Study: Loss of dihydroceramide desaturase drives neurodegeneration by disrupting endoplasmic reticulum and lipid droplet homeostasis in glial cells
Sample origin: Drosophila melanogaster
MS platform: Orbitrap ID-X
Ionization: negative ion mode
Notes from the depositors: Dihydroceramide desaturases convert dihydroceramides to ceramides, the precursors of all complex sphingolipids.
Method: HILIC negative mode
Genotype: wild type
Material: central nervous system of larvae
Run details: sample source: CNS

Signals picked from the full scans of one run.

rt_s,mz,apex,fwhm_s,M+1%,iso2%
232,184.051,1.9e3,71,-,-
234,83.024,1.2e4,41,-,-
234,109.041,5.5e3,11,-,-
234,110.025,4.6e3,11,-,-
234,136.040,3.1e3,19,-,-
234,81.046,2.9e3,13,-,-
236,125.900,4.2e3,32,-,-
236,162.067,2.9e3,26,-,-
236,103.004,2.3e3,9,-,-
238,92.022,5.7e3,26,-,-
238,99.926,3.7e3,15,-,-
238,100.040,2.5e3,45,-,-
238,96.960,2.3e3,62,-,-
238,129.092,2.2e3,11,-,-
238,86.025,2.0e3,26,-,-
240,94.013,4.0e3,17,-,-
240,155.046,3.9e3,13,-,-
240,105.046,3.7e3,17,-,-
240,115.076,3.0e3,37,-,-
240,145.050,2.9e3,13,-,-
240,117.928,2.4e3,20,-,-
240,107.050,2.3e3,28,-,-
240,72.993,2.2e3,17,-,-
242,76.970,1.6e4,45,-,-
242,135.056,2.3e3,54,-,-
244,157.052,1.4e4,30,-,-
244,173.082,6.9e3,9,-,-
244,114.056,5.7e3,17,-,-
244,136.051,5.6e3,17,-,-
244,101.061,3.5e3,15,-,-
244,144.975,3.0e3,43,-,-
244,110.940,2.1e3,30,-,-
246,112.984,1.1e4,32,-,-
246,117.019,5.8e3,19,-,-
246,116.927,5.8e3,15,-,-
246,132.057,3.8e3,28,-,-
246,162.031,3.8e3,28,-,-
246,93.035,3.0e3,30,-,-
246,108.045,2.4e3,19,-,-
246,145.050,2.3e3,54,-,-
246,181.014,1.8e3,17,-,-
246,241.108,1.8e3,92,-,-
247,255.229,1.7e4,26,9,-
247,134.047,1.2e4,39,-,-
247,283.259,1.2e4,22,-,-
247,96.977,1.1e4,30,-,-
247,325.185,6.6e3,41,-,-
247,171.067,5.4e3,77,-,-
247,110.025,5.3e3,19,-,-
247,117.928,3.3e3,11,-,-
247,238.109,3.0e3,92,-,-
247,153.030,2.9e3,23,-,-
247,174.956,2.8e3,22,-,-
247,162.067,2.7e3,11,-,-
247,122.025,2.4e3,19,-,-
247,154.087,2.4e3,105,-,-
247,74.991,2.2e3,15,-,-
247,173.047,2.0e3,39,-,-
249,113.036,1.9e4,217,-,-
249,148.044,6.5e3,6,-,-
249,181.052,4.5e3,130,-,-
249,112.004,3.6e3,30,-,-
249,85.004,3.4e3,9,-,-
249,164.072,3.4e3,15,-,-
249,81.046,2.6e3,11,-,-
249,156.066,2.4e3,50,-,-
249,135.056,2.3e3,21,-,-
249,160.051,2.2e3,99,-,-
249,190.073,2.0e3,47,-,-
249,127.040,1.9e3,32,-,-
249,145.052,1.7e3,23,-,-
251,170.997,6.2e3,36,-,-
251,132.020,6.1e3,13,-,-
251,336.899,5.6e3,58,35,-
251,154.026,5.1e3,49,-,-
251,137.035,5.1e3,17,-,-
251,108.020,4.4e3,15,-,-
251,179.056,3.8e3,21,-,-
251,232.925,3.1e3,52,-,-
251,127.897,2.3e3,21,-,-
251,237.092,2.2e3,88,-,-
251,131.046,1.9e3,17,-,-
251,150.067,1.7e3,69,-,-
253,132.929,7.1e3,88,-,-
253,109.041,6.1e3,32,-,-
253,125.900,5.3e3,19,-,-
253,120.057,5.0e3,39,-,-
253,118.041,4.5e3,11,-,-
253,162.982,4.0e3,19,-,-
253,171.103,3.9e3,13,-,-
253,123.056,3.3e3,49,-,-
253,122.036,3.3e3,26,-,-
253,151.051,2.8e3,90,-,-
255,98.025,2.1e4,15,-,-
255,129.056,4.9e3,8,-,-
255,111.056,3.9e3,94,-,-
255,117.030,2.5e3,19,-,-
255,146.046,2.3e3,26,-,-
255,71.014,2.0e3,21,-,-
257,195.048,1.0e4,9,-,-
257,102.056,6.0e3,39,-,-
257,142.041,4.4e3,43,-,-
257,253.087,4.2e3,56,-,-
257,115.040,3.7e3,28,-,-
257,85.004,3.6e3,8,-,-
257,165.030,3.2e3,26,-,-
257,150.056,2.7e3,52,-,-
257,196.065,2.5e3,26,-,-
257,164.046,2.3e3,39,-,-
257,103.015,2.3e3,24,-,-
257,87.003,2.3e3,45,-,-
257,103.004,2.1e3,21,-,-
257,149.035,1.8e3,13,-,-
259,159.031,6.9e3,58,-,-
259,92.021,4.9e3,8,-,-
259,166.051,4.0e3,58,-,-
259,124.040,3.2e3,32,-,-
259,171.139,3.1e3,96,-,-
259,173.045,2.8e3,17,-,-
259,86.025,2.6e3,19,-,-
259,123.020,2.5e3,15,-,-
259,243.062,2.4e3,9,-,-
259,217.021,2.4e3,103,-,-
259,299.025,2.3e3,11,-,-
259,92.034,2.3e3,26,-,-
259,100.040,2.3e3,13,-,-
259,235.073,2.2e3,8,-,-
259,133.052,1.9e3,38,-,-
259,146.025,1.9e3,36,-,-
259,209.030,1.7e3,60,-,-
260,242.079,2.0e4,9,9,-
260,80.965,1.2e4,163,-,-
260,96.977,1.1e4,74,-,-
260,99.019,7.5e3,32,-,-
260,148.051,4.8e3,34,-,-
260,108.020,4.3e3,15,-,-
260,156.041,3.2e3,45,-,-
260,131.046,3.1e3,26,-,-
260,185.082,2.2e3,87,-,-
260,82.041,1.8e3,15,-,-
262,114.056,5.2e3,13,-,-
262,134.036,2.3e3,23,-,-
264,118.041,4.5e3,34,-,-
264,175.025,4.5e3,15,-,-
264,129.056,3.9e3,19,-,-
264,74.991,2.0e3,43,-,-
264,99.009,1.9e3,38,-,-
266,68.014,1.9e4,8,-,-
266,117.929,4.6e3,9,-,-
266,136.943,3.5e3,15,-,-
266,105.046,3.3e3,34,-,-
266,132.030,2.7e3,28,-,-
266,136.040,2.6e3,24,-,-
266,99.045,2.0e3,23,-,-
266,176.046,1.9e3,39,-,-
268,112.052,8.5e3,143,-,-
268,125.036,5.4e3,36,-,-
268,110.025,4.1e3,13,-,-
268,194.903,3.5e3,9,-,-
268,187.097,3.4e3,89,-,-
268,225.065,3.2e3,9,-,-
268,144.020,3.0e3,41,-,-
268,96.985,2.9e3,19,-,-
268,156.057,2.6e3,102,-,-
268,118.030,2.0e3,62,-,-
270,154.947,1.5e4,60,-,-
270,147.030,1.5e4,90,-,-
270,172.958,1.3e4,73,-,-
270,99.926,9.0e3,23,-,-
270,169.098,8.1e3,17,-,-
270,136.051,6.4e3,21,-,-
270,133.041,5.2e3,51,-,-
270,97.040,5.2e3,11,-,-
270,174.957,4.9e3,30,-,-
270,143.108,4.2e3,26,-,-
270,195.906,4.2e3,26,-,-
270,272.884,4.2e3,17,-,-
270,155.046,3.7e3,13,-,-
270,94.030,2.8e3,47,-,-
270,115.051,2.8e3,9,-,-
270,151.051,2.7e3,62,-,-
270,127.015,2.2e3,52,-,-
270,135.056,1.9e3,8,-,-
272,92.022,5.4e3,68,-,-
272,98.967,2.8e3,23,-,-
272,146.036,2.0e3,26,-,-
274,98.025,2.1e4,32,-,-
274,174.017,8.6e3,11,-,-
274,168.050,5.2e3,79,-,-
274,135.045,4.7e3,66,-,-
274,102.020,4.7e3,9,-,-
274,176.027,4.0e3,6,-,-
274,144.057,3.8e3,15,-,-
274,228.051,3.7e3,9,-,-
274,144.975,3.1e3,28,-,-
274,115.040,2.7e3,9,-,-
274,235.073,2.4e3,8,-,-
274,157.087,2.3e3,19,-,-
274,182.036,2.2e3,64,-,-
274,117.046,2.2e3,32,-,-
